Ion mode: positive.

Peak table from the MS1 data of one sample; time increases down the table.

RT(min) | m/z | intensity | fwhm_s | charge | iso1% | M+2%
2.61 | 626.188 | 2.6e4 | 2 | - | - | -
2.61 | 713.359 | 2.6e4 | 2 | - | - | -
2.61 | 626.320 | 2.5e4 | 3 | - | - | -
2.61 | 831.587 | 2.3e4 | 3 | 3 | 239 | -
2.61 | 552.401 | 2.2e4 | 3 | 3 | 55 | -
2.61 | 713.076 | 2.1e4 | 2 | - | - | -
2.61 | 679.072 | 2.0e4 | 3 | - | - | -
2.61 | 642.482 | 1.9e4 | 2 | - | - | -
2.61 | 552.289 | 1.9e4 | 2 | 3 | 101 | -
2.61 | 713.501 | 1.9e4 | 2 | - | - | -
2.61 | 838.075 | 1.7e4 | 3 | 3 | 105 | -
2.61 | 836.912 | 1.7e4 | 2 | 3 | 101 | -
2.61 | 749.400 | 1.7e4 | 3 | - | - | -
2.61 | 642.625 | 1.6e4 | 2 | - | - | -
2.61 | 717.497 | 1.4e4 | 3 | - | - | -
2.61 | 810.911 | 1.4e4 | 3 | - | - | -
2.61 | 642.337 | 1.3e4 | 3 | - | - | -
2.61 | 837.409 | 1.3e4 | 3 | 2 | 117 | -
2.61 | 749.220 | 1.3e4 | 2 | 3 | 122 | -
2.61 | 712.929 | 1.3e4 | 2 | - | - | -
2.61 | 844.742 | 1.1e4 | 2 | - | - | -
2.61 | 642.765 | 1.1e4 | 2 | - | - | -
2.61 | 717.926 | 1.1e4 | 2 | 1 | 52 | -
2.61 | 671.066 | 1.1e4 | 2 | - | - | -
2.61 | 789.075 | 1.1e4 | 2 | - | - | -
2.61 | 707.219 | 1.0e4 | 2 | - | - | -
2.61 | 850.739 | 1.0e4 | 2 | 3 | 80 | -
2.61 | 846.896 | 1.0e4 | 2 | 3 | 113 | -
2.61 | 562.298 | 9.4e3 | 2 | - | - | -
2.61 | 676.356 | 9.4e3 | 2 | - | - | -
2.61 | 625.821 | 9.1e3 | 2 | - | - | -
2.61 | 608.191 | 8.9e3 | 3 | - | - | -
2.61 | 718.210 | 8.0e3 | 2 | - | - | -
2.61 | 562.427 | 7.4e3 | 2 | - | - | -
2.61 | 642.197 | 7.0e3 | 2 | - | - | -
2.61 | 562.171 | 6.9e3 | 2 | - | - | -
2.61 | 671.211 | 6.8e3 | 2 | - | - | -
2.61 | 810.251 | 6.7e3 | 3 | 1 | 82 | -
2.61 | 642.906 | 6.5e3 | 2 | - | - | -
2.61 | 552.848 | 6.5e3 | 2 | - | - | -
2.61 | 843.567 | 6.0e3 | 2 | 2 | 85 | -
2.61 | 853.388 | 6.0e3 | 2 | - | - | -
2.61 | 550.510 | 5.8e3 | 2 | - | - | -
2.61 | 850.574 | 5.7e3 | 2 | 3 | 188 | -
2.61 | 550.402 | 5.7e3 | 1 | - | - | -
2.61 | 811.756 | 5.3e3 | 2 | - | - | -
2.61 | 845.077 | 5.1e3 | 2 | - | - | -
2.61 | 950.296 | 5.0e3 | 2 | - | - | -
2.61 | 899.268 | 4.9e3 | 2 | - | - | -
2.61 | 843.906 | 4.5e3 | 3 | 3 | 246 | -
2.61 | 630.813 | 4.3e3 | 2 | - | - | -
2.61 | 849.888 | 4.3e3 | 2 | - | - | -
2.61 | 722.922 | 4.0e3 | 1 | - | - | -
2.61 | 691.362 | 4.0e3 | 2 | - | - | -
2.61 | 804.090 | 3.9e3 | 2 | - | - | -
2.61 | 207.148 | 1.7e4 | 2 | - | - | -
2.61 | 707.514 | 1.4e4 | 3 | - | - | -
2.61 | 619.569 | 1.1e4 | 3 | - | - | -
2.61 | 778.314 | 8.3e3 | 2 | - | - | -
2.61 | 818.741 | 7.8e3 | 2 | - | - | -
2.61 | 670.780 | 6.4e3 | 3 | - | - | -
2.61 | 624.323 | 5.5e3 | 3 | - | - | -
2.61 | 782.578 | 4.9e3 | 2 | 2 | 57 | -
2.61 | 838.905 | 4.2e3 | 3 | - | - | -
2.62 | 745.415 | 1.4e4 | 2 | - | - | -
2.62 | 548.695 | 7.2e3 | 2 | - | - | -
2.62 | 523.080 | 1.9e4 | 2 | - | - | -
2.62 | 718.111 | 9.2e3 | 2 | - | - | -
2.62 | 718.360 | 8.6e3 | 4 | - | - | -
2.62 | 575.093 | 7.7e3 | 2 | - | - | -
2.62 | 538.545 | 6.6e3 | 2 | - | - | -
2.62 | 392.184 | 6.1e3 | 2 | - | - | -
2.62 | 595.811 | 4.2e3 | 2 | - | - | -
2.63 | 570.804 | 2.7e4 | 2 | 2 | 39 | -
2.63 | 574.298 | 2.2e4 | 2 | - | - | -
2.63 | 570.558 | 2.1e4 | 2 | 2 | 89 | -
2.63 | 523.276 | 1.9e4 | 2 | - | - | -
2.63 | 574.899 | 1.7e4 | 2 | - | - | -
2.63 | 477.058 | 1.5e4 | 2 | - | - | -
2.63 | 457.248 | 1.4e4 | 2 | - | - | -
2.63 | 476.858 | 1.1e4 | 3 | - | - | -
2.63 | 653.592 | 1.1e4 | 2 | 2 | 44 | -
2.63 | 477.258 | 1.0e4 | 2 | - | - | -
2.63 | 523.473 | 1.0e4 | 2 | - | - | -
2.63 | 653.338 | 8.3e3 | 2 | 2 | 101 | -
2.63 | 165.046 | 7.1e3 | 17 | - | - | -
2.63 | 575.341 | 6.8e3 | 2 | 2 | 50 | -
2.63 | 457.450 | 6.8e3 | 2 | - | - | -
2.63 | 596.070 | 6.5e3 | 2 | - | - | -
2.63 | 538.295 | 6.2e3 | 1 | - | - | -
2.63 | 760.406 | 5.1e3 | 2 | 3 | 137 | -
2.63 | 477.458 | 4.8e3 | 2 | - | - | -
2.63 | 565.800 | 4.5e3 | 2 | - | - | -
2.63 | 580.297 | 4.5e3 | 2 | - | - | -
2.63 | 634.316 | 4.4e3 | 2 | 3 | 95 | -
2.63 | 677.495 | 1.9e4 | 2 | - | - | -
2.63 | 285.207 | 1.6e4 | 3 | - | - | -
2.63 | 677.355 | 1.5e4 | 2 | - | - | -
2.63 | 790.246 | 1.4e4 | 2 | - | - | -
2.63 | 593.064 | 1.2e4 | 2 | - | - | -
